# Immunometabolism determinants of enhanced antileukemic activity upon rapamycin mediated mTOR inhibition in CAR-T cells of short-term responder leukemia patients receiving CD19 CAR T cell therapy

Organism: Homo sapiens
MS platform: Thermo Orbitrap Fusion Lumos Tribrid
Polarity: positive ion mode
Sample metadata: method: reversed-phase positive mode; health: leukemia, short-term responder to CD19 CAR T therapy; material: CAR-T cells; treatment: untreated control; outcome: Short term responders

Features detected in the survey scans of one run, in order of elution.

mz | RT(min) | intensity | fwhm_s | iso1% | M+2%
113.9637 | 4.87 | 1.7e6 | 5 | - | -
128.0192 | 4.87 | 5.3e5 | 5 | - | -
137.9869 | 4.87 | 4.6e5 | 29 | - | -
136.9532 | 4.88 | 5.7e5 | 63 | - | -
140.9821 | 4.88 | 3.2e5 | 12 | 12 | 17
135.9454 | 4.89 | 2.2e6 | 15 | - | -
137.1324 | 4.91 | 6.0e5 | 2 | - | -
143.9590 | 4.93 | 3.3e5 | 13 | - | -
128.0192 | 4.94 | 5.2e5 | 5 | - | -
102.9702 | 4.97 | 6.5e5 | 5 | - | -
123.0804 | 4.97 | 5.2e5 | 38 | - | -
217.1048 | 4.99 | 3.2e5 | 126 | - | -
128.0192 | 5.00 | 5.0e5 | 28 | - | -
113.9637 | 5.01 | 1.5e6 | 23 | - | -
118.0862 | 5.02 | 1.5e6 | 4 | - | -
125.9862 | 5.02 | 9.4e5 | 21 | - | -
107.9504 | 5.03 | 4.8e5 | 12 | - | -
118.0863 | 5.05 | 1.4e6 | 7 | - | -
118.9426 | 5.11 | 1.8e6 | 4 | 4 | -
132.0524 | 5.11 | 1.8e6 | 3 | - | -
125.9862 | 5.11 | 8.5e5 | 6 | - | -
121.0771 | 5.11 | 3.8e5 | 11 | - | -
143.9591 | 5.11 | 3.6e5 | 11 | - | -
120.0808 | 5.13 | 1.7e6 | 4 | - | -
140.9820 | 5.13 | 3.3e5 | 14 | - | -
110.0087 | 5.14 | 3.6e5 | 4 | - | -
102.9702 | 5.15 | 6.4e5 | 11 | - | -
119.0685 | 5.15 | 4.6e5 | 4 | - | -
149.0449 | 5.17 | 3.9e5 | 315 | - | -
139.0754 | 5.17 | 3.1e5 | 438 | - | -
168.0862 | 5.18 | 1.6e6 | 4 | - | -
139.1118 | 5.18 | 3.0e5 | 450 | - | -
108.0524 | 5.20 | 1.3e6 | 4 | - | -
251.0420 | 5.20 | 5.4e5 | 13 | - | -
167.0730 | 5.21 | 8.3e5 | 8 | - | -
265.0380 | 5.21 | 4.1e5 | 13 | - | -
333.1720 | 5.22 | 1.5e6 | 7 | - | -
267.0144 | 5.22 | 8.4e5 | 6 | - | -
168.0894 | 5.22 | 8.1e5 | 7 | - | -
170.0967 | 5.22 | 3.8e5 | 11 | - | -
108.0525 | 5.23 | 1.7e6 | 7 | - | -
537.2008 | 5.23 | 4.5e5 | 5 | - | -
409.0728 | 5.23 | 3.1e5 | 5 | - | -
153.1274 | 5.24 | 1.2e6 | 25 | - | -
224.0634 | 5.24 | 7.4e5 | 57 | - | -
552.1658 | 5.24 | 6.1e5 | 7 | - | -
211.0795 | 5.24 | 4.7e5 | 8 | - | -
543.1706 | 5.24 | 4.5e5 | 7 | - | -
183.0848 | 5.24 | 4.4e5 | 10 | - | -
553.1718 | 5.24 | 4.4e5 | 6 | - | -
574.1476 | 5.24 | 4.2e5 | 7 | - | -
129.1274 | 5.24 | 3.4e5 | 134 | - | -
166.7936 | 5.24 | 3.3e5 | 10 | - | -
167.3866 | 5.24 | 3.3e5 | 9 | - | -
135.1168 | 5.24 | 3.1e5 | 270 | - | -
119.0685 | 5.25 | 1.4e6 | 8 | - | -
149.0791 | 5.25 | 4.9e5 | 9 | - | -
358.0675 | 5.25 | 4.6e5 | 69 | - | -
169.4338 | 5.25 | 3.3e5 | 7 | - | -
136.0215 | 5.25 | 3.1e5 | 14 | - | -
120.0764 | 5.26 | 1.1e6 | 10 | - | -
211.0535 | 5.26 | 7.8e5 | 10 | - | -
298.0828 | 5.26 | 4.8e5 | 257 | - | -
205.0456 | 5.26 | 4.2e5 | 7 | - | -
387.0911 | 5.27 | 4.9e5 | 8 | - | -
138.9860 | 5.27 | 4.4e5 | 20 | - | -
164.7934 | 5.27 | 3.5e5 | 6 | - | -
355.1541 | 5.27 | 3.3e5 | 7 | - | -
135.9453 | 5.28 | 2.0e6 | 8 | - | -
116.9662 | 5.29 | 2.2e6 | 4 | - | -
113.9637 | 5.29 | 1.2e6 | 4 | - | -
149.6142 | 5.30 | 3.2e5 | 7 | - | -
122.0810 | 5.32 | 5.6e5 | 3 | - | -
118.9427 | 5.34 | 1.7e6 | 7 | - | -
140.9820 | 5.35 | 3.6e5 | 3 | - | -
118.0863 | 5.36 | 9.3e5 | 11 | - | -
125.9862 | 5.36 | 7.9e5 | 13 | - | -
137.1325 | 5.36 | 6.5e5 | 27 | - | -
107.9504 | 5.39 | 5.3e5 | 21 | - | -
140.9821 | 5.39 | 3.3e5 | 5 | - | -
125.9862 | 5.40 | 8.2e5 | 2 | 6 | -
128.9507 | 5.43 | 7.0e5 | 31 | - | -
107.9504 | 5.44 | 4.9e5 | 2 | - | -
113.9636 | 5.45 | 1.5e6 | 2 | - | -
137.1325 | 5.46 | 6.3e5 | 7 | - | -
140.9820 | 5.48 | 3.0e5 | 3 | - | -
102.9703 | 5.50 | 7.9e5 | 13 | - | -
107.9504 | 5.50 | 4.9e5 | 4 | - | -
113.9637 | 5.51 | 1.5e6 | 8 | - | -
118.0862 | 5.52 | 1.5e6 | 10 | - | -
136.9532 | 5.57 | 5.7e5 | 10 | - | -
107.9504 | 5.57 | 5.0e5 | 5 | - | -
123.0804 | 5.57 | 4.7e5 | 12 | - | -
126.9505 | 5.57 | 4.4e5 | 56 | - | -
118.0862 | 5.59 | 1.4e6 | 4 | - | -
137.1325 | 5.62 | 6.6e5 | 10 | - | -
107.9504 | 5.63 | 4.8e5 | 4 | - | -
118.9426 | 5.66 | 2.0e6 | 158 | - | -
113.9637 | 5.66 | 1.5e6 | 9 | - | -
128.0192 | 5.69 | 5.4e5 | 12 | - | -
136.9532 | 5.70 | 5.8e5 | 18 | - | -
107.9504 | 5.70 | 5.1e5 | 6 | - | -
113.9637 | 5.71 | 1.4e6 | 17 | - | -
102.9702 | 5.72 | 7.0e5 | 2 | - | -
128.0192 | 5.76 | 4.5e5 | 4 | - | -
102.9702 | 5.79 | 7.4e5 | 5 | - | -
137.1325 | 5.79 | 6.2e5 | 6 | - | -
140.9821 | 5.81 | 3.3e5 | 9 | - | -
128.0192 | 5.82 | 4.5e5 | 7 | - | -
102.9702 | 5.87 | 7.2e5 | 5 | - | -
128.9507 | 5.87 | 5.9e5 | 13 | - | -
125.9862 | 5.89 | 8.8e5 | 49 | - | -
137.1324 | 5.89 | 6.2e5 | 3 | - | -
118.0862 | 5.91 | 1.6e6 | 26 | - | -
107.9504 | 5.91 | 5.8e5 | 10 | - | -
137.1324 | 5.94 | 7.2e5 | 2 | - | -
107.9504 | 5.94 | 5.0e5 | 14 | - | -
102.9702 | 5.99 | 7.2e5 | 9 | - | -
115.9700 | 6.00 | 3.2e5 | 11 | - | -
137.1324 | 6.01 | 6.1e5 | 5 | - | -
136.9532 | 6.04 | 5.4e5 | 10 | - | -
123.0804 | 6.04 | 4.5e5 | 19 | - | -
126.9505 | 6.04 | 4.4e5 | 23 | - | -
329.1424 | 6.05 | 6.3e5 | 12 | - | -
140.9820 | 6.05 | 3.1e5 | 2 | 14 | -
137.1324 | 6.07 | 6.2e5 | 3 | - | -
121.0841 | 6.07 | 4.4e5 | 26 | - | -
245.2296 | 6.08 | 8.4e5 | 243 | - | -
136.9532 | 6.10 | 5.4e5 | 13 | - | -
140.9820 | 6.11 | 3.0e5 | 6 | - | -
118.0862 | 6.15 | 1.4e6 | 24 | - | -
128.0192 | 6.15 | 4.2e5 | 6 | - | -
123.0804 | 6.21 | 4.9e5 | 9 | - | -
110.0087 | 6.21 | 3.0e5 | 13 | - | -
126.9505 | 6.22 | 4.2e5 | 4 | - | -
373.0806 | 6.23 | 6.6e5 | 276 | - | -
137.1325 | 6.25 | 6.3e5 | 7 | - | -
107.9504 | 6.27 | 5.2e5 | 10 | - | -
128.0193 | 6.27 | 4.9e5 | 18 | - | -
126.9505 | 6.27 | 4.1e5 | 3 | - | -
140.9821 | 6.27 | 3.0e5 | 8 | - | -
102.9703 | 6.30 | 7.7e5 | 18 | - | -
110.0087 | 6.35 | 3.0e5 | 16 | - | -
137.1325 | 6.36 | 6.6e5 | 7 | - | -
123.0804 | 6.38 | 4.8e5 | 32 | - | -
115.9700 | 6.38 | 3.2e5 | 6 | - | -
137.1324 | 6.46 | 5.9e5 | 2 | - | -
113.9637 | 6.49 | 1.2e6 | 3 | - | -
102.9702 | 6.49 | 7.9e5 | 11 | - | -
128.9507 | 6.50 | 5.3e5 | 5 | - | -
113.9637 | 6.55 | 1.3e6 | 32 | - | -
102.9702 | 6.55 | 8.7e5 | 8 | - | -
137.1325 | 6.55 | 6.9e5 | 7 | - | -
128.9507 | 6.55 | 6.2e5 | 51 | - | -
140.9821 | 6.55 | 3.4e5 | 14 | 10 | -
126.9505 | 6.67 | 4.5e5 | 26 | - | -
213.9227 | 6.68 | 6.8e5 | 166 | - | -
128.0192 | 6.68 | 4.7e5 | 6 | - | -
137.1325 | 6.69 | 6.6e5 | 6 | - | -
107.9504 | 6.70 | 5.3e5 | 9 | - | -
389.1116 | 6.75 | 6.6e5 | 424 | - | -
128.0192 | 6.78 | 3.9e5 | 3 | - | -
125.9862 | 6.80 | 7.6e5 | 2 | - | -
143.9590 | 6.80 | 3.3e5 | 27 | - | -
107.9504 | 6.81 | 5.6e5 | 3 | - | -
110.0087 | 6.81 | 3.0e5 | 28 | - | -
118.0862 | 6.82 | 1.4e6 | 29 | - | -
137.1325 | 6.83 | 6.5e5 | 11 | - | -
146.9375 | 6.83 | 4.0e5 | 221 | - | -
136.9532 | 6.86 | 6.0e5 | 53 | - | -
102.9703 | 6.87 | 8.0e5 | 16 | - | -
107.9504 | 6.87 | 5.2e5 | 6 | - | -
126.9505 | 6.88 | 4.3e5 | 4 | - | -
357.0671 | 6.90 | 1.6e6 | 289 | - | -
128.0192 | 6.91 | 4.2e5 | 5 | - | -
126.9505 | 6.92 | 4.6e5 | 4 | - | -
107.9504 | 6.98 | 5.2e5 | 6 | - | -
128.0192 | 7.00 | 4.4e5 | 3 | - | -
126.9505 | 7.02 | 4.8e5 | 15 | - | -
118.0862 | 7.03 | 1.4e6 | 9 | - | -
137.1324 | 7.03 | 6.9e5 | 4 | - | -
299.0619 | 7.04 | 1.1e6 | 330 | - | -
281.0509 | 7.04 | 5.8e5 | 327 | - | -
128.0192 | 7.04 | 4.1e5 | 2 | - | -
102.9703 | 7.08 | 8.4e5 | 17 | - | -
107.9504 | 7.09 | 5.8e5 | 6 | - | -
128.0192 | 7.09 | 4.2e5 | 3 | - | -
137.1325 | 7.10 | 6.7e5 | 6 | - | -
125.9862 | 7.12 | 8.7e5 | 15 | - | -
128.0192 | 7.12 | 4.6e5 | 7 | - | -
143.9590 | 7.12 | 3.4e5 | 14 | - | -
204.9279 | 7.14 | 3.8e5 | 186 | - | -
140.9820 | 7.15 | 3.1e5 | 2 | - | -
118.0862 | 7.17 | 1.4e6 | 6 | - | -
125.9862 | 7.17 | 8.6e5 | 9 | - | -
107.9504 | 7.17 | 5.8e5 | 6 | - | -
153.9559 | 7.17 | 3.6e5 | 224 | - | -
115.9700 | 7.18 | 3.0e5 | 13 | - | -
181.9509 | 7.19 | 3.3e5 | 158 | - | -
299.0795 | 7.19 | 3.3e5 | 266 | - | -
123.0804 | 7.23 | 4.3e5 | 10 | - | -
115.9700 | 7.24 | 3.2e5 | 14 | - | -
118.0862 | 7.26 | 1.4e6 | 9 | - | -
107.9504 | 7.26 | 5.2e5 | 4 | - | -
164.9481 | 7.26 | 4.2e5 | 161 | - | -
128.0192 | 7.27 | 4.3e5 | 5 | - | -
140.9820 | 7.29 | 3.0e5 | 6 | 18 | -
117.9661 | 7.31 | 3.0e5 | 95 | - | -
113.9637 | 7.32 | 1.2e6 | 9 | 3 | -
125.9862 | 7.35 | 8.4e5 | 7 | - | -
128.0192 | 7.35 | 4.6e5 | 12 | - | -
118.0862 | 7.36 | 1.4e6 | 3 | - | -
102.9703 | 7.36 | 8.6e5 | 13 | - | -
374.0986 | 7.38 | 1.8e6 | 299 | - | -
153.1274 | 7.38 | 1.2e6 | 172 | - | -
137.1325 | 7.38 | 6.9e5 | 18 | - | -
375.0953 | 7.39 | 5.2e5 | 264 | - | -
331.1477 | 7.39 | 3.3e5 | 32 | - | -
225.0607 | 7.40 | 5.1e5 | 174 | - | -
293.1215 | 7.40 | 3.9e5 | 27 | 20 | -
118.0862 | 7.41 | 1.4e6 | 4 | - | -
351.1243 | 7.42 | 3.8e5 | 30 | - | -
143.9590 | 7.42 | 3.3e5 | 54 | - | -
107.9504 | 7.43 | 5.8e5 | 5 | - | -
312.1354 | 7.44 | 1.1e6 | 33 | - | -
125.9862 | 7.44 | 7.8e5 | 4 | - | -
330.1458 | 7.45 | 2.1e6 | 34 | - | -
136.9532 | 7.45 | 6.3e5 | 23 | - | -
194.9435 | 7.46 | 4.3e5 | 170 | - | -
149.0449 | 7.47 | 3.7e5 | 127 | - | -
123.0804 | 7.50 | 4.7e5 | 14 | - | -
115.9700 | 7.50 | 3.4e5 | 5 | - | -
118.0862 | 7.52 | 1.5e6 | 9 | - | -
137.9868 | 7.52 | 4.2e5 | 64 | - | -
225.0431 | 7.55 | 5.1e5 | 255 | - | -
123.0804 | 7.56 | 4.1e5 | 4 | - | -
137.1325 | 7.57 | 6.9e5 | 8 | - | -
144.9611 | 7.58 | 1.1e6 | 171 | - | -
113.9637 | 7.59 | 1.2e6 | 12 | - | -
102.9702 | 7.59 | 8.4e5 | 6 | - | -
126.9505 | 7.59 | 4.9e5 | 22 | - | -
128.0192 | 7.59 | 3.9e5 | 4 | - | -
117.9661 | 7.59 | 3.1e5 | 42 | 11 | -
107.9504 | 7.63 | 5.4e5 | 10 | - | -
125.9862 | 7.65 | 8.0e5 | 13 | - | -
128.0192 | 7.65 | 4.4e5 | 6 | - | -
137.1325 | 7.68 | 6.9e5 | 13 | - | -
113.9637 | 7.71 | 1.1e6 | 10 | - | -
107.9504 | 7.72 | 5.0e5 | 5 | - | -
102.9702 | 7.73 | 6.9e5 | 4 | - | -
128.0192 | 7.75 | 4.4e5 | 2 | - | -
140.9820 | 7.76 | 3.0e5 | 2 | - | -
118.0862 | 7.77 | 1.6e6 | 18 | - | -
132.0036 | 7.77 | 3.6e5 | 10 | - | -
113.9637 | 7.79 | 1.2e6 | 5 | - | -
115.9700 | 7.79 | 3.3e5 | 12 | - | -
128.0192 | 7.82 | 4.5e5 | 5 | - | -
136.9532 | 7.83 | 4.9e5 | 17 | - | -
138.9860 | 7.83 | 4.2e5 | 148 | - | -
132.0035 | 7.84 | 3.6e5 | 3 | - | -
113.9637 | 7.87 | 1.3e6 | 4 | - | -
137.1325 | 7.87 | 6.6e5 | 10 | - | -
122.0192 | 7.92 | 3.4e5 | 9 | - | -
137.9868 | 7.94 | 4.9e5 | 13 | - | -
107.9504 | 7.94 | 3.9e5 | 5 | - | -
128.0192 | 7.95 | 4.6e5 | 8 | - | -
107.9504 | 8.01 | 3.5e5 | 6 | - | -
132.0036 | 8.01 | 4.8e5 | 10 | - | -
118.0862 | 8.03 | 1.6e6 | 50 | - | -
128.0192 | 8.03 | 5.3e5 | 7 | - | -
122.0192 | 8.05 | 4.4e5 | 7 | - | -
132.0036 | 8.09 | 6.3e5 | 4 | - | -
137.9869 | 8.09 | 6.0e5 | 9 | - | -
140.9821 | 8.09 | 4.6e5 | 20 | - | -
110.0087 | 8.09 | 3.8e5 | 31 | 15 | -
130.0079 | 8.10 | 4.2e5 | 33 | - | -
137.1325 | 8.12 | 6.1e5 | 10 | - | -
128.0193 | 8.13 | 5.3e5 | 7 | - | -
113.9636 | 8.14 | 1.7e6 | 4 | - | -
125.9862 | 8.14 | 9.2e5 | 28 | - | -
140.9821 | 8.14 | 5.4e5 | 8 | - | -
152.0473 | 8.15 | 6.3e5 | 232 | - | -
130.9663 | 8.17 | 5.5e5 | 76 | - | -
122.0192 | 8.19 | 5.9e5 | 4 | - | -
123.0804 | 8.19 | 4.7e5 | 24 | - | -
120.0236 | 8.19 | 3.3e5 | 6 | - | -
128.0192 | 8.22 | 5.5e5 | 7 | - | -
125.9862 | 8.25 | 8.6e5 | 4 | - | -
130.0079 | 8.26 | 5.0e5 | 6 | - | -
128.9507 | 8.28 | 8.6e5 | 44 | - | -
122.0192 | 8.28 | 5.6e5 | 6 | - | -
125.9862 | 8.29 | 8.0e5 | 5 | - | -
137.9870 | 8.29 | 7.5e5 | 63 | - | -
123.0803 | 8.29 | 6.5e5 | 2 | - | -
138.9860 | 8.30 | 6.4e5 | 76 | - | -
130.9664 | 8.30 | 5.3e5 | 8 | - | -
150.0142 | 8.36 | 6.5e5 | 74 | - | -
130.9664 | 8.36 | 5.7e5 | 6 | - | -
217.9596 | 8.36 | 4.6e5 | 79 | - | -
132.0036 | 8.37 | 8.8e5 | 62 | - | -
125.9862 | 8.37 | 8.7e5 | 5 | - | -
236.9388 | 8.38 | 7.2e5 | 96 | - | -
122.0192 | 8.38 | 5.7e5 | 36 | - | -
140.9821 | 8.39 | 5.1e5 | 30 | - | -
123.0804 | 8.40 | 1.2e6 | 10 | 10 | -
467.8008 | 8.40 | 3.5e5 | 3 | 21 | -
182.9852 | 8.44 | 1.7e6 | 61 | - | -
194.1176 | 8.45 | 9.3e5 | 44 | - | -
125.9862 | 8.46 | 7.8e5 | 4 | - | -
130.9664 | 8.48 | 6.0e5 | 14 | - | -
128.9507 | 8.49 | 1.0e6 | 2 | 3 | -
120.0236 | 8.49 | 4.2e5 | 29 | - | -
130.0079 | 8.51 | 6.0e5 | 17 | - | -
151.0353 | 8.51 | 3.7e5 | 66 | - | -
122.0964 | 8.58 | 5.2e5 | 13 | - | -
125.9862 | 8.59 | 8.2e5 | 20 | - | -
167.9771 | 8.64 | 1.3e6 | 75 | - | -
178.1227 | 8.65 | 1.4e6 | 23 | 12 | -
130.0079 | 8.66 | 5.3e5 | 11 | - | -
122.0964 | 8.67 | 6.8e5 | 6 | - | -
130.9664 | 8.67 | 5.4e5 | 3 | - | -
145.0352 | 8.73 | 1.1e6 | 27 | - | -
130.9664 | 8.75 | 5.5e5 | 7 | - | -
128.9510 | 8.76 | 8.5e5 | 5 | - | -
130.0079 | 8.76 | 5.1e5 | 3 | - | -
434.1226 | 8.80 | 1.7e6 | 6 | 19 | 4
118.0862 | 8.80 | 1.4e6 | 23 | - | -
130.0079 | 8.80 | 5.2e5 | 6 | - | -
145.0352 | 8.84 | 1.2e6 | 9 | - | -
130.9664 | 8.86 | 5.1e5 | 6 | - | -
125.9862 | 8.88 | 7.6e5 | 10 | - | -
128.9508 | 8.92 | 9.1e5 | 9 | - | -
137.1325 | 8.93 | 3.1e5 | 33 | - | -
329.1424 | 8.95 | 1.5e6 | 5 | 17 | 3
130.9664 | 8.95 | 5.1e5 | 4 | - | -
138.0914 | 8.95 | 3.6e5 | 26 | - | -
120.0236 | 8.96 | 3.4e5 | 16 | - | -
128.9508 | 8.97 | 8.9e5 | 4 | - | -
220.1181 | 8.98 | 1.3e6 | 4 | 9 | -
123.0804 | 8.99 | 4.2e5 | 22 | - | -
140.9821 | 9.00 | 3.7e5 | 7 | - | -
145.0353 | 9.05 | 1.3e6 | 10 | - | -
247.1666 | 9.05 | 1.0e6 | 8 | 13 | -
138.0914 | 9.05 | 9.8e5 | 10 | - | -
434.1226 | 9.05 | 4.4e5 | 5 | 19 | -
158.0029 | 9.06 | 1.1e6 | 69 | - | -
130.9664 | 9.06 | 5.5e5 | 8 | - | -
130.0079 | 9.06 | 5.0e5 | 13 | - | -
128.9508 | 9.07 | 9.0e5 | 9 | - | -
125.9862 | 9.07 | 8.2e5 | 8 | - | -
145.0353 | 9.08 | 1.2e6 | 4 | 5 | -
167.0128 | 9.08 | 3.3e5 | 37 | - | -
123.0997 | 9.12 | 4.5e5 | 14 | - | -
130.9664 | 9.14 | 4.6e5 | 4 | - | -
373.1732 | 9.18 | 1.7e6 | 4 | 8 | -
256.0391 | 9.18 | 1.1e6 | 9 | - | -
181.0642 | 9.19 | 6.3e5 | 5 | - | -
137.0463 | 9.19 | 5.8e5 | 5 | - | -
140.0681 | 9.19 | 4.4e5 | 6 | - | -
125.5383 | 9.19 | 4.3e5 | 7 | - | -
381.0643 | 9.19 | 3.7e5 | 6 | - | -
394.0513 | 9.19 | 3.5e5 | 7 | - | -
246.0359 | 9.19 | 3.2e5 | 7 | - | -
146.0600 | 9.19 | 3.2e5 | 4 | - | -
349.0799 | 9.20 | 2.2e6 | 6 | 8 | 7
501.1578 | 9.20 | 2.1e6 | 4 | 7 | 7
510.1524 | 9.20 | 1.8e6 | 4 | 7 | -
361.0831 | 9.20 | 1.0e6 | 4 | - | -
357.0714 | 9.20 | 9.4e5 | 5 | - | -
304.0870 | 9.20 | 6.4e5 | 4 | - | -
356.0796 | 9.20 | 6.0e5 | 5 | - | -
365.0938 | 9.20 | 5.6e5 | 6 | - | -
265.0339 | 9.20 | 5.4e5 | 7 | - | -
342.1068 | 9.20 | 5.1e5 | 4 | - | -
348.1241 | 9.20 | 5.0e5 | 5 | - | -
302.1964 | 9.20 | 5.0e5 | 4 | - | -
357.0870 | 9.20 | 4.2e5 | 5 | - | -
479.2105 | 9.20 | 4.1e5 | 4 | - | -
363.0783 | 9.20 | 3.8e5 | 4 | - | -
259.0936 | 9.20 | 3.8e5 | 4 | - | -
289.0346 | 9.20 | 3.7e5 | 6 | - | -
409.1375 | 9.20 | 3.6e5 | 6 | - | -
500.1572 | 9.20 | 3.2e5 | 4 | - | -
313.0818 | 9.20 | 3.0e5 | 4 | - | -
172.0588 | 9.21 | 1.8e6 | 6 | - | -
248.0978 | 9.21 | 1.2e6 | 4 | - | -
188.0300 | 9.21 | 7.1e5 | 7 | - | -
223.0490 | 9.21 | 4.5e5 | 7 | - | -
252.0270 | 9.21 | 4.4e5 | 6 | - | -
215.0602 | 9.21 | 4.3e5 | 8 | - | -
494.1847 | 9.21 | 3.1e5 | 4 | - | -
360.0807 | 9.21 | 3.0e5 | 5 | - | -
252.0023 | 9.22 | 1.7e6 | 8 | - | -
293.0291 | 9.22 | 8.1e5 | 8 | - | -
238.0763 | 9.22 | 7.1e5 | 8 | - | -
232.0590 | 9.22 | 6.7e5 | 9 | - | -
224.0074 | 9.22 | 3.5e5 | 7 | - | -
274.0496 | 9.22 | 3.5e5 | 7 | - | -
261.0180 | 9.23 | 3.8e5 | 7 | - | -
239.1109 | 9.24 | 6.0e5 | 6 | 13 | -
